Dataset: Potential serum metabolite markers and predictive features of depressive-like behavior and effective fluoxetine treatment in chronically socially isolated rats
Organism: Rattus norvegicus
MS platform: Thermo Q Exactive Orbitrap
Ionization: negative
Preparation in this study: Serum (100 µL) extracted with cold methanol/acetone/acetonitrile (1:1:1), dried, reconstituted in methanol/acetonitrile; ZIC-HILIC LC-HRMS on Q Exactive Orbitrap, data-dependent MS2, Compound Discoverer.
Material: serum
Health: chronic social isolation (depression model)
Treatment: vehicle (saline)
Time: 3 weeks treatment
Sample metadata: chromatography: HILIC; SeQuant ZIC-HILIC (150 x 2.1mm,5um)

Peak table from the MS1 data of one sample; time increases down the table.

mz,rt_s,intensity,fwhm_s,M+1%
678.997,597,9.7e4,16,-
568.996,597,9.2e4,19,-
465.985,597,9.0e4,13,-
593.499,597,8.7e4,13,-
326.487,597,8.4e4,13,-
732.001,597,7.4e4,13,-
176.953,597,6.9e4,16,-
354.986,601,5.6e5,19,-
106.924,601,5.2e5,19,-
108.921,601,4.2e5,19,-
84.952,601,4.2e5,16,-
94.926,601,4.0e5,22,-
331.480,601,3.6e5,19,-
525.034,601,3.3e5,16,-
382.485,601,3.3e5,16,-
125.002,601,2.5e5,13,-
383.484,601,2.0e5,16,-
408.987,601,1.8e5,13,-
498.324,601,1.8e5,13,-
595.497,601,1.7e5,16,-
411.983,601,1.6e5,19,-
437.485,601,1.5e5,19,-
410.985,601,1.3e5,16,-
349.002,601,1.2e5,19,-
569.995,601,9.9e4,16,-
102.057,604,4.5e5,13,-
125.874,604,3.5e5,16,-
213.017,604,3.2e5,16,-
178.052,604,2.0e5,29,-
535.049,604,1.8e5,16,-
157.010,604,8.6e4,22,-
117.021,607,4.7e5,29,-
217.016,607,4.1e5,13,-
293.114,607,3.4e5,13,-
122.026,607,2.6e5,19,-
145.052,607,2.5e5,35,-
158.083,607,1.8e5,26,-
144.068,607,1.1e5,49,-
91.975,607,8.1e4,16,-
83.014,610,5.0e5,9,-
128.934,610,4.2e5,35,-
115.041,610,3.1e5,32,-
129.021,610,2.9e5,22,-
117.057,610,2.4e5,81,-
262.515,610,1.9e5,19,-
367.105,610,1.7e5,19,-
303.921,610,1.3e5,16,-
239.077,613,4.4e5,19,-
99.010,613,3.2e5,29,-
102.958,613,2.5e5,16,-
73.030,613,2.4e5,19,-
126.882,613,2.3e5,19,-
72.993,613,2.1e5,23,-
163.026,613,1.7e5,26,-
170.872,613,1.5e5,13,-
115.005,613,1.4e5,26,-
144.031,613,1.4e5,29,-
89.048,613,1.4e5,46,-
128.879,613,1.3e5,26,-
148.045,613,5.9e4,19,-
134.866,616,3.7e5,29,-
315.093,616,3.1e5,16,-
187.943,616,2.2e5,16,-
145.015,616,1.4e5,26,-
118.905,616,1.4e5,29,-
126.021,616,6.1e4,13,-
124.009,616,5.6e4,13,-
191.057,616,4.7e4,13,-
108.903,620,2.6e5,23,-
155.875,620,2.2e5,13,-
86.000,620,2.1e5,26,-
156.068,620,1.0e5,13,-
146.940,620,8.5e4,23,-
104.955,620,5.3e4,13,-
93.010,620,4.6e4,13,-
293.176,620,4.6e4,16,-
190.929,623,1.9e5,23,-
174.908,623,1.8e5,16,-
110.900,623,1.6e5,13,-
167.014,623,8.7e4,16,-
66.010,623,8.4e4,16,-
176.906,623,7.3e4,13,-
140.987,623,6.7e4,13,-
251.077,623,5.7e4,16,-
205.036,623,5.2e4,49,-
96.010,623,5.1e4,16,-
133.052,623,4.3e4,30,-
149.995,626,5.6e5,30,6
116.073,626,1.8e5,40,-
278.124,626,1.1e5,23,-
130.052,626,1.0e5,26,-
98.950,626,9.8e4,13,-
162.958,626,6.3e4,30,-
209.056,626,3.0e4,49,-
132.068,630,4.0e5,13,-
309.023,630,1.5e5,23,-
202.893,633,7.7e4,20,-
128.923,633,6.5e4,13,-
392.984,633,5.9e4,17,-
204.890,633,5.2e4,20,-
